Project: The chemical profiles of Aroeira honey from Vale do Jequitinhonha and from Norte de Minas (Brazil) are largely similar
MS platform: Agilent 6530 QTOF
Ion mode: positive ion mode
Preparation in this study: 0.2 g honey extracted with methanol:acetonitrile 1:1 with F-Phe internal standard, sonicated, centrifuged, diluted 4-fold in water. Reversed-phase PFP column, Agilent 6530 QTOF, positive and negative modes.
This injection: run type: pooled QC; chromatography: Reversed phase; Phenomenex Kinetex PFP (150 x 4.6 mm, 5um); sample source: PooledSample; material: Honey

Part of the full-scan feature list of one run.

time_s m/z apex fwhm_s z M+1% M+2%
627 407.226 1.4e3 5 - - -
627 373.145 1.2e3 3 - - -
627 184.089 1.2e3 8 - - -
627 139.073 1.1e3 3 - - -
627 138.090 1.9e3 12 - - -
627 287.113 1.7e3 11 - - -
627 343.173 1.6e3 4 - - -
627 311.020 1.5e3 7 - - -
627 229.016 1.4e3 5 - - -
627 235.027 1.3e3 5 - - -
628 293.101 2.7e3 2 - - -
628 263.126 2.5e3 4 - - -
628 219.062 1.7e3 8 - - -
628 293.125 1.4e3 7 - - -
628 211.004 1.3e3 5 - - -
628 225.148 1.1e3 8 - - -
628 189.128 3.1e3 7 - - -
628 195.033 2.4e3 8 - - -
628 356.182 2.3e3 6 - - -
628 208.141 1.8e3 8 - - -
628 273.100 1.6e3 5 - - -
628 124.991 1.4e3 8 - - -
628 167.061 1.3e3 7 - - -
629 123.116 4.2e3 6 - - -
629 315.157 2.0e3 13 - - -
629 371.154 1.8e3 4 - - -
629 373.151 1.7e3 4 - - -
629 122.129 1.3e3 16 - - -
629 393.107 2.1e3 5 - - -
629 111.086 1.2e3 7 - - -
629 139.006 1.2e3 13 - - -
629 312.167 1.2e3 6 - - -
629 110.070 1.1e3 5 - - -
629 130.068 1.1e3 6 - - -
630 311.138 1.3e3 4 - - -
630 539.268 1.1e3 6 - - -
630 287.110 1.8e3 7 - - -
630 229.015 1.2e3 3 - - -
631 200.060 2.2e3 11 - - -
631 377.217 1.1e3 6 - - -
631 179.143 2.7e3 29 - - -
631 209.153 2.0e3 4 - - -
631 303.176 1.7e3 10 - - -
631 374.197 1.6e3 5 - - -
631 104.107 1.1e3 14 - - -
632 249.147 1.8e3 4 - - -
632 125.096 1.6e3 4 - - -
632 363.113 1.2e3 6 - - -
632 355.130 2.5e3 5 - - -
632 132.101 1.5e3 23 - - -
632 376.130 1.2e3 3 - - -
632 251.059 1.1e3 3 - - -
632 289.156 1.1e3 4 - - -
633 323.138 1.6e3 5 - - -
633 150.120 1.5e3 3 - - -
633 241.138 1.3e3 8 - - -
633 131.087 1.2e3 3 - - -
633 197.050 2.6e3 6 - - -
633 199.065 2.4e3 4 - - -
633 487.214 1.8e3 5 - - -
634 261.128 2.7e3 40 - - -
634 147.080 1.2e3 3 - - -
634 311.104 3.8e3 5 - - -
634 217.106 2.9e3 7 - - -
634 427.153 1.7e3 6 - - -
634 186.149 1.4e3 11 - - -
634 170.996 1.2e3 17 - - -
635 477.202 4.3e3 5 1 33 -
635 111.045 2.5e3 6 - - -
635 178.086 1.1e3 5 - - -
635 173.081 4.8e3 6 - - -
635 194.079 1.6e3 5 - - -
635 119.087 1.1e3 10 - - -
635 153.138 1.1e3 18 - - -
636 165.054 2.3e3 7 - - -
636 281.093 2.2e3 5 - - -
636 155.071 2.1e3 6 - - -
636 271.085 1.2e3 4 - - -
637 339.134 3.5e3 5 - - -
637 263.122 1.6e3 7 - - -
637 283.108 1.3e3 7 - - -
637 159.081 1.2e3 8 - - -
637 348.122 1.1e3 9 - - -
637 254.083 2.4e3 4 - - -
637 313.180 1.3e3 3 - - -
637 261.045 1.2e3 5 - - -
638 251.125 3.9e3 4 - - -
638 109.028 2.8e3 4 - - -
638 317.123 1.6e3 6 - - -
638 133.100 1.4e3 10 - - -
638 167.069 2.3e3 4 - - -
638 189.050 2.0e3 5 - - -
638 495.184 1.9e3 5 - - -
638 240.992 1.8e3 4 - - -
638 363.118 1.3e3 3 - - -
638 383.157 1.3e3 6 - - -
638 303.143 1.2e3 12 - - -
639 109.065 4.2e3 9 - - -
639 355.103 2.0e3 4 - - -
639 177.021 1.9e3 5 - - -
639 460.276 1.6e3 5 - - -
639 302.995 1.6e3 5 - - -
639 235.046 1.6e3 5 - - -
639 373.180 1.4e3 6 - - -
639 475.326 1.2e3 4 - - -
639 197.051 1.1e3 3 - - -
639 123.116 1.9e3 14 - - -
639 371.125 1.8e3 6 - - -
639 110.069 1.5e3 23 - - -
640 517.226 2.2e3 6 - - -
640 348.089 1.2e3 9 - - -
640 340.167 1.1e3 3 - - -
640 169.121 1.8e3 4 - - -
640 303.175 1.6e3 7 - - -
640 122.130 1.5e3 12 - - -
640 395.160 1.2e3 5 - - -
640 365.105 1.2e3 3 - - -
641 345.154 2.7e3 5 - - -
641 356.176 2.2e3 13 - - -
641 547.201 2.0e3 11 - - -
641 243.122 1.5e3 5 - - -
641 289.125 1.4e3 7 - - -
641 267.062 4.2e3 15 - - -
641 120.080 2.8e3 16 - - -
641 151.112 1.5e3 9 - - -
641 210.125 1.2e3 20 - - -
641 121.101 1.2e3 7 - - -
641 149.115 1.1e3 12 - - -
641 204.980 1.1e3 18 - - -
642 309.126 1.7e3 8 - - -
642 393.196 1.1e3 3 - - -
642 446.801 1.1e3 10 - - -
642 455.181 4.1e3 5 - - -
642 943.994 1.9e3 10 - - -
642 263.089 1.8e3 6 - - -
642 292.986 1.2e3 4 - - -
643 223.004 4.7e3 4 - - -
643 401.163 1.5e3 6 - - -
643 217.103 1.5e3 8 - - -
643 297.007 1.3e3 3 - - -
643 255.084 1.2e3 8 - - -
643 223.063 1.2e3 12 - - -
643 348.126 1.1e3 19 - - -
643 479.206 1.1e3 4 - - -
643 151.075 3.9e3 5 - - -
643 369.149 3.5e3 6 1 31 -
643 281.035 3.5e3 5 - - -
643 219.061 3.4e3 4 - - -
643 383.125 3.4e3 4 - - -
643 135.080 3.4e3 5 - - -
643 161.059 3.0e3 8 - - -
643 333.005 2.5e3 4 - - -
643 118.041 2.5e3 4 - - -
643 119.048 1.8e3 6 - - -
643 174.092 1.6e3 3 - - -
643 564.359 1.6e3 3 - - -
643 324.136 1.4e3 5 - - -
643 330.169 1.1e3 5 - - -
643 239.051 1.1e3 3 - - -
644 265.056 3.2e3 6 - - -
644 285.125 3.0e3 4 1 21 -
644 220.096 2.5e3 4 - - -
644 134.071 2.2e3 5 - - -
644 453.082 1.3e3 4 - - -
644 103.054 1.2e3 9 - - -
644 136.047 1.2e3 5 - - -
644 186.147 1.1e3 9 - - -
644 179.070 2.5e3 6 - - -
644 107.049 1.6e3 4 - - -
644 353.157 1.5e3 5 - - -
644 345.191 1.4e3 6 - - -
644 307.113 1.2e3 14 - - -
644 190.049 1.2e3 5 - - -
645 105.070 3.1e3 11 - - -
645 189.062 1.2e3 5 - - -
645 325.271 1.2e3 39 - - -
645 217.106 2.1e3 6 - - -
645 127.073 1.6e3 11 - - -
645 317.115 1.2e3 3 - - -
645 299.159 1.1e3 5 - - -
645 365.142 1.1e3 4 - - -
646 261.123 2.0e3 5 - - -
646 120.045 2.0e3 4 - - -
646 189.065 1.7e3 5 - - -
646 361.144 1.2e3 4 - - -
646 118.065 3.6e3 4 - - -
646 363.132 3.4e3 5 1 30 -
646 158.059 3.2e3 5 - - -
646 211.025 1.3e3 7 - - -
646 114.091 1.2e3 9 - - -
646 348.084 1.2e3 4 - - -
646 280.098 1.2e3 5 - - -
646 318.160 1.1e3 7 - - -
647 285.123 2.3e3 22 - - -
647 223.096 1.6e3 7 - - -
647 158.060 2.8e3 5 - - -
647 373.183 2.4e3 5 - - -
647 176.070 2.0e3 6 - - -
647 346.129 1.4e3 8 - - -
647 247.093 1.1e3 4 - - -
